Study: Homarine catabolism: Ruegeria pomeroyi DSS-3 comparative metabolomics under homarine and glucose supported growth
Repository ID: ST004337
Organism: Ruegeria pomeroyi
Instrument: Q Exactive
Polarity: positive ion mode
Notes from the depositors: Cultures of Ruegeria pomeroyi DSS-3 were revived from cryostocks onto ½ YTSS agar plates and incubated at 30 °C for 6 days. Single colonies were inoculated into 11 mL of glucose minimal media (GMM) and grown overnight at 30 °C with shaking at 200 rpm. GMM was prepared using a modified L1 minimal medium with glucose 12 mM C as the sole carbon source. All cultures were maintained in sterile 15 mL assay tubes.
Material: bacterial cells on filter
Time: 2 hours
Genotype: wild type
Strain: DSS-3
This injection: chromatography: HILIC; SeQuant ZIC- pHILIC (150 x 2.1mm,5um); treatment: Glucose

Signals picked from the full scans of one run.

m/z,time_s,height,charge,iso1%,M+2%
216.096,898,1.6e4,-,-,-
174.113,899,1.6e4,-,-,-
256.227,900,1.8e4,-,-,-
106.053,902,1.8e4,-,-,-
183.078,903,1.7e4,-,-,-
63.064,905,2.4e4,-,-,-
141.000,908,6.4e4,-,-,-
261.121,908,2.7e4,-,-,-
97.065,908,1.8e4,-,-,-
94.546,914,2.0e4,-,-,-
72.045,914,1.6e4,-,-,-
483.992,915,1.7e4,-,-,-
164.126,916,9.0e4,-,-,-
120.056,916,1.6e4,-,-,-
108.057,919,1.6e4,-,-,-
505.961,919,1.6e4,-,-,-
742.200,919,1.6e4,-,-,-
166.136,919,1.2e5,-,-,-
186.185,921,1.8e4,-,-,-
304.248,921,1.6e4,-,-,-
141.000,923,7.3e4,-,-,-
166.139,923,3.6e4,-,-,-
280.984,926,1.6e4,-,-,-
150.113,927,3.2e4,-,-,-
134.093,927,2.6e4,-,-,-
149.112,928,5.2e4,-,-,-
260.010,928,1.6e4,-,-,-
89.035,929,1.7e4,-,-,-
178.058,929,1.6e4,-,-,-
142.948,930,5.3e4,-,-,-
98.985,931,1.6e4,-,-,-
162.128,931,1.6e4,-,-,-
120.091,937,1.7e4,-,-,-
94.046,938,1.2e5,-,-,-
201.973,939,2.4e4,-,-,-
224.100,940,1.8e4,-,-,-
64.017,941,1.6e5,-,-,-
87.092,941,1.2e5,-,-,-
138.091,941,8.9e4,-,-,-
111.092,941,5.3e4,-,-,-
117.066,941,3.6e4,-,-,-
115.087,941,3.3e4,-,-,-
117.103,941,3.1e4,-,-,-
152.082,941,2.0e4,-,-,-
129.102,941,1.8e4,-,-,-
99.092,941,1.7e4,-,-,-
141.066,941,1.7e4,-,-,-
143.081,941,1.6e4,-,-,-
142.123,944,2.0e4,-,-,-
84.912,944,1.7e4,-,-,-
750.294,945,1.7e4,-,-,-
278.903,947,2.5e4,-,-,-
178.903,947,1.9e4,-,-,-
160.901,947,1.6e4,-,-,-
218.984,951,2.7e4,-,-,-
93.045,951,2.4e4,-,-,-
198.950,952,2.2e4,-,-,-
106.087,954,6.3e4,-,-,-
220.925,954,3.8e4,-,-,-
115.123,958,3.4e4,-,-,-
316.188,959,2.6e4,-,-,-
250.051,960,1.8e4,-,-,-
217.950,961,2.8e4,-,-,-
222.921,961,1.7e4,-,-,-
859.285,962,4.0e4,1,38,-
202.918,962,2.4e4,-,-,-
218.936,962,2.0e4,-,-,-
122.007,963,1.4e5,-,-,-
88.076,963,1.2e5,-,-,-
141.000,964,6.4e4,-,-,-
218.896,964,2.3e4,-,-,-
144.927,965,1.1e5,-,-,-
171.138,965,1.9e4,-,-,-
140.959,967,2.0e4,-,-,-
336.326,967,1.7e4,-,-,-
121.973,967,1.7e4,-,-,-
164.930,968,3.7e4,-,-,-
87.092,970,8.4e4,-,-,-
156.991,970,2.8e4,-,-,-
170.027,970,1.9e4,-,-,-
141.000,971,7.4e4,-,-,-
89.035,972,1.8e4,-,-,-
151.097,978,1.9e4,-,-,-
198.149,980,2.8e4,-,-,-
143.048,984,4.0e4,-,-,-
222.921,991,1.6e4,-,-,-
82.014,992,4.9e4,-,-,-
242.908,994,1.6e4,-,-,-
204.913,998,1.7e4,-,-,-
857.270,999,4.4e4,1,48,-
88.076,1002,1.2e5,-,-,-
879.247,1003,1.8e4,-,-,-
138.091,1005,6.8e4,-,-,-
120.056,1006,2.5e4,-,-,-
100.076,1007,1.1e5,-,-,-
72.081,1007,1.1e5,-,-,-
95.050,1007,4.3e4,-,-,-
96.056,1008,3.3e4,-,-,-
100.087,1008,2.0e4,-,-,-
91.051,1009,3.8e4,-,-,-
252.046,1009,2.6e4,-,-,-
84.081,1009,1.6e4,-,-,-
204.134,1011,2.0e4,-,-,-
86.097,1011,1.6e4,-,-,-
221.071,1011,1.6e4,-,-,-
218.150,1012,1.1e5,-,-,-
141.000,1012,8.2e4,-,-,-
298.909,1012,1.7e4,-,-,-
212.074,1013,4.1e4,-,-,-
277.098,1013,2.0e4,-,-,-
100.076,1015,1.1e5,-,-,-
654.225,1015,2.8e4,-,-,-
259.148,1015,2.2e4,-,-,-
187.945,1015,2.0e4,-,-,-
315.920,1016,1.6e4,-,-,-
240.132,1017,2.5e4,-,-,-
104.107,1018,1.2e5,-,-,-
199.181,1018,2.1e4,-,-,-
78.956,1020,4.4e4,-,-,-
130.061,1020,1.7e4,-,-,-
75.056,1021,1.3e5,-,-,-
300.977,1022,3.8e4,-,-,-
242.999,1022,2.0e4,-,-,-
234.918,1022,1.9e4,-,-,-
223.955,1024,2.8e4,-,-,-
268.893,1025,2.1e4,-,-,-
136.946,1026,2.0e4,-,-,-
76.076,1027,3.9e4,-,-,-
164.007,1029,1.6e4,-,-,-
428.036,1032,1.7e4,-,-,-
116.071,1034,5.3e4,-,-,-
133.097,1036,5.9e4,-,-,-
162.009,1037,3.2e4,-,-,-
111.069,1039,1.0e5,-,-,-
117.114,1039,3.2e4,-,-,-
122.970,1042,1.8e4,-,-,-
94.046,1045,1.1e5,-,-,-
219.930,1045,1.6e4,-,-,-
156.077,1046,1.3e5,-,-,-
152.092,1046,4.9e4,-,-,-
286.249,1046,2.9e4,-,-,-
226.936,1048,2.9e4,-,-,-
198.009,1048,1.8e4,-,-,-
187.978,1052,1.8e4,-,-,-
150.103,1054,1.7e4,-,-,-
72.081,1055,1.3e5,-,-,-
112.062,1055,1.1e5,-,-,-
70.066,1055,9.1e4,-,-,-
212.074,1055,6.1e4,-,-,-
96.056,1055,5.6e4,-,-,-
161.999,1055,3.8e4,-,-,-
120.056,1055,3.4e4,-,-,-
299.943,1055,3.1e4,-,-,-
86.097,1055,2.5e4,-,-,-
226.053,1055,2.3e4,-,-,-
107.061,1055,2.0e4,-,-,-
99.092,1055,1.8e4,-,-,-
164.136,1055,1.7e4,-,-,-
156.138,1055,1.7e4,-,-,-
106.066,1055,1.7e4,-,-,-
100.113,1056,8.3e4,-,-,-
96.045,1056,5.7e4,-,-,-
69.045,1056,3.9e4,-,-,-
125.082,1056,3.7e4,-,-,-
144.081,1056,1.6e4,-,-,-
84.064,1057,1.2e5,-,-,-
62.982,1057,1.2e5,-,-,-
73.040,1057,8.4e4,-,-,-
105.043,1057,6.3e4,-,-,-
84.058,1057,3.0e4,-,-,-
260.912,1057,1.8e4,-,-,-
250.178,1057,1.8e4,-,-,-
165.030,1057,1.7e4,-,-,-
88.076,1058,1.2e5,-,-,-
100.076,1058,1.2e5,-,-,-
420.332,1059,1.8e4,-,-,-
141.000,1060,9.2e4,-,-,-
158.077,1060,3.6e4,-,-,-
278.995,1060,2.7e4,-,-,-
259.147,1060,1.9e4,-,-,-
95.050,1061,5.1e4,-,-,-
219.989,1061,2.6e4,-,-,-
179.035,1061,1.7e4,-,-,-
256.227,1061,1.6e4,-,-,-
258.916,1061,1.6e4,-,-,-
168.946,1062,2.8e4,-,-,-
236.072,1062,2.7e4,-,-,-
237.001,1064,3.3e4,-,-,-
121.973,1064,2.1e4,-,-,-
75.056,1067,1.3e5,-,-,-
203.956,1069,8.5e4,-,-,-
127.050,1074,1.7e4,-,-,-
75.056,1075,1.4e5,-,-,-
120.972,1075,1.1e5,-,-,-
457.879,1076,1.8e4,-,-,-
87.092,1077,4.0e4,-,-,-
226.180,1077,2.9e4,-,-,-
336.326,1077,1.6e4,-,-,-
188.942,1080,2.1e4,-,-,-
284.988,1080,1.7e4,-,-,-
141.000,1081,7.5e4,-,-,-
131.118,1081,1.9e4,-,-,-
94.046,1084,1.1e5,-,-,-
95.050,1092,4.0e4,-,-,-
95.024,1098,7.2e4,-,-,-
322.910,1099,2.5e4,-,-,-
95.050,1100,4.6e4,-,-,-
60.067,1101,4.9e4,-,-,-
352.259,1101,2.4e4,-,-,-
136.087,1102,1.6e4,-,-,-
363.924,1105,1.6e4,-,-,-
91.051,1111,3.9e4,-,-,-
224.100,1114,1.6e4,-,-,-
269.125,1115,1.1e5,-,-,-
95.050,1115,4.3e4,-,-,-
94.046,1116,1.2e5,-,-,-
441.902,1116,2.2e4,-,-,-
105.045,1120,1.8e4,-,-,-
141.113,1123,6.5e4,-,-,-
400.887,1124,4.1e4,-,-,-
396.916,1131,3.2e4,-,-,-
474.893,1131,1.7e4,-,-,-
304.991,1134,2.1e4,-,-,-
122.547,1136,3.8e4,-,-,-
151.097,1137,1.6e4,-,-,-
320.969,1137,1.6e4,-,-,-
125.038,1140,1.8e5,-,-,-
195.123,1141,2.2e4,-,-,-
101.108,1142,2.6e4,-,-,-
391.961,1143,3.5e4,-,-,-
341.942,1144,1.9e4,-,-,-
221.071,1144,2.0e4,-,-,-
149.060,1146,1.7e4,-,-,-
303.957,1149,1.6e4,-,-,-
143.048,1153,5.3e4,-,-,-
75.056,1160,1.4e5,-,-,-
208.039,1160,1.7e4,-,-,-
61.068,1164,1.7e4,-,-,-
129.102,1166,1.7e4,-,-,-
84.081,1169,7.6e4,-,-,-
191.103,1169,1.7e4,-,-,-
95.050,1170,5.4e4,-,-,-
169.095,1172,3.4e4,-,-,-
191.077,1172,2.7e4,-,-,-
84.081,1173,7.6e4,-,-,-
148.116,1173,4.5e4,-,-,-
303.957,1173,1.6e4,-,-,-
209.075,1174,2.5e4,-,-,-
251.135,1175,2.2e4,-,-,-
267.113,1175,1.7e4,-,-,-
94.046,1181,1.1e5,-,-,-
114.559,1184,2.3e4,-,-,-
101.071,1185,1.9e5,-,-,-
108.058,1186,1.8e4,-,-,-
178.058,1192,1.7e4,-,-,-
64.017,1193,1.5e5,-,-,-
469.938,1194,1.8e4,-,-,-
75.056,1195,1.4e5,-,-,-
143.048,1201,6.1e4,-,-,-
294.972,1208,1.6e4,-,-,-
164.136,1210,1.9e4,-,-,-
101.071,1212,1.3e5,-,-,-
100.076,1216,1.0e5,-,-,-
144.138,1223,2.2e4,-,-,-
151.035,1224,5.9e4,-,-,-
208.039,1224,2.2e4,-,-,-
138.105,1226,2.7e4,-,-,-
138.105,1229,4.4e4,-,-,-
197.101,1231,5.1e4,-,-,-
179.035,1232,2.7e4,-,-,-
158.092,1233,3.5e4,-,-,-
167.047,1233,2.8e4,-,-,-
219.083,1234,2.3e4,-,-,-
72.045,1234,1.6e4,-,-,-
184.130,1235,7.4e4,-,-,-
207.109,1235,7.3e4,-,-,-
176.116,1235,5.1e4,-,-,-
130.098,1235,3.3e4,-,-,-
229.117,1235,2.6e4,-,-,-
238.115,1235,2.4e4,-,-,-
171.102,1235,1.6e4,-,-,-
119.084,1235,1.6e4,-,-,-
94.046,1236,1.3e5,-,-,-
95.050,1236,6.4e4,-,-,-
264.101,1236,1.8e4,-,-,-
166.050,1237,1.6e4,-,-,-
138.105,1239,3.3e4,-,-,-
122.085,1239,2.7e4,-,-,-
140.997,1239,1.7e4,-,-,-
141.066,1239,1.7e4,-,-,-
248.123,1240,3.1e4,-,-,-
229.091,1240,2.3e4,-,-,-
143.048,1241,6.1e4,-,-,-
140.082,1241,3.8e4,-,-,-
114.559,1241,1.8e4,-,-,-
247.089,1242,2.3e4,-,-,-
167.103,1243,3.1e4,-,-,-
61.062,1243,2.2e4,-,-,-
139.050,1245,1.7e4,-,-,-
320.969,1245,1.6e4,-,-,-
92.037,1248,1.7e5,-,-,-
219.929,1248,1.7e4,-,-,-
143.048,1252,6.2e4,-,-,-
72.081,1253,1.5e5,-,-,-
112.062,1253,1.4e5,-,-,-
95.061,1253,1.1e5,-,-,-
70.066,1253,8.8e4,-,-,-
212.074,1253,8.1e4,-,-,-
112.112,1253,5.1e4,-,-,-
120.056,1253,4.9e4,-,-,-
159.022,1253,3.4e4,-,-,-
69.045,1253,3.4e4,-,-,-
137.057,1253,2.5e4,-,-,-
86.097,1253,2.4e4,-,-,-
70.041,1253,2.2e4,-,-,-
107.061,1253,2.2e4,-,-,-
165.064,1253,2.1e4,-,-,-
195.065,1253,1.8e4,-,-,-
139.075,1253,1.6e4,-,-,-
80.050,1254,1.4e5,-,-,-
100.076,1254,1.3e5,1,7,-
141.000,1254,1.2e5,-,-,-
73.040,1254,1.2e5,-,-,-
95.050,1254,9.1e4,-,-,-
96.045,1254,8.1e4,-,-,-
272.143,1254,6.7e4,-,-,-
97.040,1254,5.7e4,-,-,-
96.056,1254,5.6e4,-,-,-
226.053,1254,3.3e4,-,-,-
97.051,1254,2.6e4,-,-,-
150.091,1254,2.0e4,-,-,-
375.116,1254,1.8e4,-,-,-
256.227,1254,1.7e4,-,-,-
155.107,1254,1.6e4,-,-,-
135.067,1254,1.6e4,-,-,-
277.098,1255,2.2e4,-,-,-
119.083,1255,1.7e4,-,-,-
75.056,1256,1.6e5,-,-,-
85.051,1256,3.4e4,-,-,-
99.092,1256,1.7e4,-,-,-
120.972,1257,1.1e5,-,-,-
216.095,1257,2.2e4,-,-,-
87.092,1257,1.7e4,-,-,-
318.112,1258,3.4e4,-,-,-
259.147,1258,2.3e4,-,-,-
159.030,1258,1.9e4,-,-,-
334.090,1259,1.9e4,-,-,-
186.185,1259,1.7e4,-,-,-
154.123,1260,2.2e4,-,-,-
138.091,1260,7.0e4,-,-,-
199.054,1260,1.8e4,-,-,-
128.107,1261,1.7e4,-,-,-
124.087,1263,3.5e4,-,-,-
101.071,1264,1.5e5,-,-,-
84.058,1266,1.9e4,-,-,-
260.001,1266,1.7e4,-,-,-
201.973,1268,1.7e4,-,-,-
259.950,1271,1.7e4,-,-,-
236.897,1271,1.6e4,-,-,-
187.978,1271,1.6e4,-,-,-
328.978,1273,1.9e4,-,-,-
74.061,1277,1.1e5,-,-,-
95.050,1279,7.6e4,-,-,-
144.138,1279,1.9e4,-,-,-
175.123,1279,1.6e4,-,-,-
185.941,1282,1.6e4,-,-,-
150.027,1284,3.7e4,-,-,-
123.100,1286,6.3e4,-,-,-
222.965,1287,2.9e4,-,-,-
181.939,1288,4.6e4,1,19,-
259.916,1292,2.0e4,-,-,-
92.037,1293,1.6e5,-,-,-
168.946,1294,2.2e4,-,-,-
111.056,1296,5.0e4,-,-,-
119.082,1297,2.2e4,-,-,-
178.058,1301,1.9e4,-,-,-
139.075,1304,1.7e4,-,-,-
120.056,1307,1.6e4,-,-,-
85.077,1309,1.4e5,-,-,-
103.087,1309,7.4e4,-,-,-
119.083,1309,2.1e4,-,-,-
76.076,1313,1.8e4,-,-,-
74.061,1318,1.4e5,-,-,-
122.060,1318,1.7e4,-,-,-
126.103,1318,1.6e4,-,-,-
224.100,1319,1.8e4,-,-,-
73.040,1319,1.2e5,-,-,-
140.082,1321,5.7e4,-,-,-
94.547,1321,1.7e4,-,-,-
255.098,1323,1.0e5,1,15,-
94.046,1327,1.3e5,-,-,-
153.958,1329,1.6e4,-,-,-
74.061,1330,1.3e5,-,-,-
95.050,1337,8.7e4,-,-,-
268.893,1339,2.4e4,-,-,-
229.072,1339,1.7e4,-,-,-
223.097,1340,1.1e5,-,-,-
73.040,1343,1.2e5,-,-,-
177.055,1344,1.2e5,-,-,-
139.050,1344,1.6e4,-,-,-
